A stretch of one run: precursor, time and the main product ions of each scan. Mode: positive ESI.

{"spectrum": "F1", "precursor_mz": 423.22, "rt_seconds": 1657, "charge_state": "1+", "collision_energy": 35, "peakList": {"149.20": 3, "257.06": 7, "275.26": 8, "287.09": 5, "293.27": 4, "331.26": 4, "337.10": 4, "349.01": 54, "351.61": 5, "359.28": 4, "366.87": 99, "377.16": 9, "379.16": 7, "387.13": 11, "395.13": 93, "396.14": 19, "400.75": 3, "404.53": 7, "405.13": 100, "406.07": 6, "409.78": 3, "414.18": 6}}

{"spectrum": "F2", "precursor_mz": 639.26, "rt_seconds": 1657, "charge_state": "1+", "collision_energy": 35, "peakList": {"401.33": 1, "471.21": 7, "475.23": 2, "482.76": 1, "483.40": 2, "500.31": 2, "501.23": 8, "502.26": 2, "592.35": 1, "593.26": 3, "610.21": 2, "611.27": 3, "620.31": 17, "621.25": 100, "629.87": 1}}

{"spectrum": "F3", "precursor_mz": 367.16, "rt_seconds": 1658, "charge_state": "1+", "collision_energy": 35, "peakList": {"118.94": 3, "145.17": 2, "219.17": 4, "229.29": 2, "231.03": 3, "237.10": 3, "265.33": 2, "271.22": 7, "275.20": 3, "293.36": 2, "308.98": 2, "321.03": 6, "330.56": 3, "331.30": 10, "334.98": 2, "338.98": 5, "344.04": 5, "345.18": 3, "346.51": 3, "349.01": 100, "358.03": 18, "358.84": 2}}

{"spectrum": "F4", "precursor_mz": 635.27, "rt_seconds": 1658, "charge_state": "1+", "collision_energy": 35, "peakList": {"468.31": 7, "472.30": 2, "480.28": 4, "497.39": 2, "498.19": 5, "589.43": 2, "606.32": 1, "607.28": 5, "617.20": 100, "625.57": 1, "626.26": 1}}

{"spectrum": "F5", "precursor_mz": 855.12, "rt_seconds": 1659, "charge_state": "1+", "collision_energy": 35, "peakList": {"337.16": 3, "365.08": 3, "395.20": 3, "403.03": 3, "419.08": 27, "420.24": 9, "421.16": 27, "422.16": 7, "437.10": 12, "438.16": 3, "445.19": 7, "541.18": 3, "637.10": 3, "685.10": 3, "703.15": 7, "811.15": 13, "812.24": 6, "813.22": 4, "827.10": 4, "837.10": 100, "838.14": 45, "839.18": 11}}

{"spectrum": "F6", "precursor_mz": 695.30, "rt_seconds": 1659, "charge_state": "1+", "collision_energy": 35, "peakList": {"225.14": 7, "241.19": 7, "267.21": 13, "281.14": 48, "299.33": 7, "323.26": 7, "341.23": 11, "411.12": 5, "428.62": 13, "429.31": 99, "446.55": 6, "447.15": 61, "546.10": 10, "546.95": 26, "553.26": 8, "571.23": 11, "589.10": 100, "609.21": 7, "651.29": 21, "676.70": 24, "677.36": 41, "686.08": 5}}

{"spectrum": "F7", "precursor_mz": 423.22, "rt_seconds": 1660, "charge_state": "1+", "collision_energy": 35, "peakList": {"149.09": 4, "229.19": 5, "251.31": 4, "257.24": 5, "275.13": 9, "281.28": 4, "293.19": 7, "331.16": 5, "349.06": 26, "366.86": 76, "377.25": 12, "379.17": 11, "387.21": 24, "393.12": 8, "395.16": 64, "396.17": 13, "400.87": 4, "405.10": 100, "406.20": 9, "409.17": 5, "409.93": 4, "414.12": 6}}

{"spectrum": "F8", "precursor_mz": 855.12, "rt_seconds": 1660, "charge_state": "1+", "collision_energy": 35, "peakList": {"337.26": 3, "365.11": 4, "395.18": 4, "419.16": 36, "420.14": 11, "421.15": 33, "422.16": 9, "437.19": 13, "438.28": 4, "445.13": 6, "637.16": 3, "703.18": 4, "704.25": 3, "810.33": 3, "811.22": 12, "812.19": 9, "813.21": 4, "827.13": 4, "837.16": 100, "838.13": 72, "839.14": 21, "855.13": 74}}

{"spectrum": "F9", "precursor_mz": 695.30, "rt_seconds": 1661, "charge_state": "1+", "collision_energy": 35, "peakList": {"225.26": 4, "267.24": 4, "281.10": 44, "299.11": 7, "341.13": 8, "429.13": 70, "430.32": 5, "446.40": 7, "447.16": 33, "529.13": 4, "545.21": 5, "545.88": 4, "546.70": 50, "553.20": 6, "570.50": 4, "571.25": 12, "589.11": 100, "590.10": 5, "675.22": 9, "676.20": 6, "677.12": 20, "678.11": 5}}

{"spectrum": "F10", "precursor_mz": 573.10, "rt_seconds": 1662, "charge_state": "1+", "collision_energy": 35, "peakList": {"407.11": 1, "411.13": 1, "437.10": 100, "463.19": 1, "531.17": 2, "555.25": 3}}

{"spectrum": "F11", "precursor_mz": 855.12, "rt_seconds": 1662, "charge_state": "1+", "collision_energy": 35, "peakList": {"287.14": 2, "337.10": 3, "365.20": 3, "395.08": 3, "403.21": 2, "419.18": 29, "420.32": 8, "421.10": 26, "422.11": 4, "437.16": 13, "445.13": 5, "637.21": 2, "703.22": 5, "704.16": 2, "809.20": 2, "811.11": 13, "812.20": 6, "813.20": 3, "827.09": 3, "837.14": 100, "838.20": 47, "855.10": 10}}

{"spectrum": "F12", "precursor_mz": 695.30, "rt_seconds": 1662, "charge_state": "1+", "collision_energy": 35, "peakList": {"267.09": 10, "268.14": 9, "281.15": 24, "282.16": 16, "341.22": 9, "429.20": 55, "430.19": 93, "447.07": 16, "448.15": 42, "532.24": 19, "547.34": 25, "554.31": 13, "572.33": 10, "589.43": 20, "590.20": 100, "609.65": 8, "634.16": 10, "651.33": 8, "652.34": 43, "677.32": 14, "678.25": 64, "687.31": 8}}

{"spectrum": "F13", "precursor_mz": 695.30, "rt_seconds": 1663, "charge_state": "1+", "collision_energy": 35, "peakList": {"225.21": 4, "267.05": 5, "281.17": 37, "299.20": 7, "323.08": 5, "341.25": 5, "428.68": 21, "429.29": 43, "430.37": 5, "447.06": 34, "545.67": 10, "546.71": 53, "553.19": 7, "570.55": 3, "571.34": 12, "589.09": 100, "651.31": 6, "658.96": 3, "675.11": 12, "676.16": 10, "677.15": 22, "684.51": 3}}

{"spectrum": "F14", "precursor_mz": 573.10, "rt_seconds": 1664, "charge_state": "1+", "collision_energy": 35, "peakList": {"406.45": 1, "407.26": 1, "411.23": 1, "437.12": 100, "463.10": 1, "531.11": 2, "554.03": 1, "555.16": 4}}

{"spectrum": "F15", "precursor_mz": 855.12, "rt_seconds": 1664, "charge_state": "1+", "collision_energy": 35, "peakList": {"337.10": 4, "365.07": 3, "395.23": 3, "403.09": 2, "419.07": 29, "420.23": 7, "421.16": 25, "422.10": 6, "437.10": 13, "445.25": 5, "553.21": 3, "703.16": 5, "704.26": 2, "809.19": 3, "810.57": 3, "811.22": 12, "812.19": 5, "813.16": 3, "827.00": 3, "837.06": 100, "838.14": 43, "855.20": 11}}

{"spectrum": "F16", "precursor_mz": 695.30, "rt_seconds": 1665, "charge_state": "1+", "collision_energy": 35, "peakList": {"267.17": 10, "281.02": 9, "282.16": 17, "323.20": 10, "429.31": 40, "430.28": 55, "447.28": 34, "448.25": 27, "547.39": 16, "548.24": 9, "554.34": 10, "572.12": 15, "589.22": 20, "590.21": 84, "610.33": 10, "649.89": 9, "650.94": 11, "652.40": 49, "677.22": 10, "678.19": 100, "679.18": 11, "686.81": 27}}

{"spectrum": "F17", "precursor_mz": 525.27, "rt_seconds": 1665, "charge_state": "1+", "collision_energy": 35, "peakList": {"159.18": 3, "161.08": 2, "165.19": 5, "179.27": 4, "185.11": 10, "193.13": 5, "199.25": 6, "201.21": 9, "217.21": 3, "241.17": 10, "259.21": 100, "277.29": 14, "283.28": 2, "377.26": 2, "387.14": 2, "395.00": 4, "481.36": 3, "489.20": 5, "497.22": 2, "506.53": 7, "507.27": 19, "515.55": 2}}

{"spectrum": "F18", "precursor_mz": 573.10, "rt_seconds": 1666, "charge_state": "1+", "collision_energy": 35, "peakList": {"271.15": 2, "405.12": 6, "406.25": 2, "407.23": 2, "419.13": 2, "437.11": 100, "438.10": 22, "463.08": 1, "483.19": 1, "511.10": 2, "529.30": 2, "530.38": 1, "531.20": 2, "543.19": 1, "553.14": 4, "554.18": 3, "555.21": 5, "556.20": 1, "571.15": 3}}

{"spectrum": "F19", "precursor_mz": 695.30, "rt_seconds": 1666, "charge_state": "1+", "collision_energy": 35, "peakList": {"267.26": 7, "281.19": 32, "323.25": 10, "341.12": 10, "411.19": 5, "429.15": 75, "447.07": 35, "455.22": 5, "546.54": 19, "547.22": 14, "553.20": 5, "571.05": 16, "589.11": 100, "609.35": 5, "633.09": 5, "651.23": 24, "659.06": 10, "663.04": 7, "676.40": 19, "677.18": 79, "685.70": 11, "686.42": 7}}

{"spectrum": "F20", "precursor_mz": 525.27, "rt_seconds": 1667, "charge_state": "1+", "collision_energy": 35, "peakList": {"161.19": 3, "171.14": 4, "173.13": 3, "179.16": 3, "185.19": 8, "193.24": 4, "199.08": 7, "201.19": 9, "203.24": 2, "217.20": 2, "241.23": 13, "259.17": 100, "277.24": 13, "377.24": 4, "387.19": 2, "395.24": 4, "463.17": 5, "481.32": 3, "489.34": 5, "506.64": 7, "507.36": 20, "516.40": 3}}

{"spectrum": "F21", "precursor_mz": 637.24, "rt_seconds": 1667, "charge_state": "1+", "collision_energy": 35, "peakList": {"399.10": 16, "469.20": 4, "473.24": 1, "475.21": 1, "481.31": 1, "483.21": 1, "498.29": 2, "499.18": 12, "591.15": 4, "601.23": 1, "608.32": 1, "609.18": 8, "618.30": 22, "619.19": 100, "628.04": 3}}

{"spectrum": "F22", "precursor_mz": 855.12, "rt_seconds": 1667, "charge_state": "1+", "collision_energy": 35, "peakList": {"337.18": 3, "365.13": 3, "395.07": 3, "403.20": 2, "419.08": 29, "420.33": 6, "421.13": 23, "422.19": 5, "437.13": 10, "438.15": 2, "445.10": 6, "637.03": 3, "703.13": 6, "704.22": 3, "809.10": 2, "811.22": 13, "812.22": 6, "813.26": 3, "827.14": 2, "837.10": 100, "838.20": 45, "855.08": 10}}

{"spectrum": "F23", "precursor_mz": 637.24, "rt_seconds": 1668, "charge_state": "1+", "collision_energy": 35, "peakList": {"389.10": 2, "398.30": 4, "399.18": 16, "400.15": 3, "468.23": 3, "469.20": 5, "472.20": 3, "480.17": 3, "482.32": 2, "498.21": 7, "499.14": 9, "500.29": 4, "590.35": 2, "591.26": 3, "608.46": 2, "609.31": 6, "617.24": 64, "618.40": 66, "619.19": 100, "620.17": 39, "626.47": 4, "627.49": 4}}

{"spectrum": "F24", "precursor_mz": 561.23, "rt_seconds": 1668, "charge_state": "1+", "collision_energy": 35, "peakList": {"397.18": 16, "423.13": 100, "424.21": 2, "543.29": 3}}

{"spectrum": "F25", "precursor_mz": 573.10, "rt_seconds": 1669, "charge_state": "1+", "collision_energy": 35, "peakList": {"407.16": 2, "437.06": 100, "463.14": 2, "528.91": 1, "531.13": 2, "554.25": 1, "555.23": 5, "563.78": 1}}

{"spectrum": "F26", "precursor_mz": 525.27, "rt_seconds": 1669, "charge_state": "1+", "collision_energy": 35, "peakList": {"159.18": 3, "165.11": 3, "171.20": 3, "175.20": 4, "185.20": 6, "193.22": 3, "199.14": 7, "201.19": 8, "203.11": 3, "213.18": 3, "241.24": 10, "259.30": 100, "277.15": 10, "377.33": 3, "387.23": 4, "395.31": 5, "463.36": 6, "481.18": 8, "489.31": 8, "506.63": 12, "507.35": 20, "515.93": 7}}

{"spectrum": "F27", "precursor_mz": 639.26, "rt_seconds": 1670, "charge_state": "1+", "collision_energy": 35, "peakList": {"400.21": 1, "401.29": 3, "415.19": 1, "457.21": 1, "471.12": 5, "475.29": 6, "483.22": 6, "501.14": 13, "502.15": 1, "577.18": 1, "593.25": 5, "595.32": 2, "603.08": 2, "611.24": 6, "620.78": 34, "621.39": 100, "629.74": 3, "630.42": 2}}

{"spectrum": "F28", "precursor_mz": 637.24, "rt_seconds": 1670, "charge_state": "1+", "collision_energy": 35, "peakList": {"398.38": 8, "399.18": 19, "400.26": 5, "468.22": 5, "469.24": 5, "472.25": 4, "473.30": 3, "498.25": 12, "499.20": 8, "500.17": 4, "591.29": 4, "593.23": 3, "607.20": 3, "608.32": 4, "609.21": 5, "610.24": 3, "617.21": 83, "618.44": 93, "619.24": 100, "620.19": 48, "626.49": 8, "627.50": 4}}

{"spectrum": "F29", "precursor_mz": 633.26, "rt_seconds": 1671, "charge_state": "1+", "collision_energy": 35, "peakList": {"396.20": 16, "454.38": 1, "466.20": 4, "472.22": 1, "496.18": 1, "596.93": 1, "605.20": 2, "615.14": 100}}

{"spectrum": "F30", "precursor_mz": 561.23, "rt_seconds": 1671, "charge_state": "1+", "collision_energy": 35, "peakList": {"396.55": 2, "397.21": 14, "422.52": 12, "423.22": 100, "424.25": 1, "542.67": 1, "543.28": 2}}

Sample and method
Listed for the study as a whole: Physcomitrium patens, blank sample
Acquired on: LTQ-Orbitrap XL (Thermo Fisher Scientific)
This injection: strain: Gransden; tissue: gametophore; organism: Physcomitrium patens
Dataset: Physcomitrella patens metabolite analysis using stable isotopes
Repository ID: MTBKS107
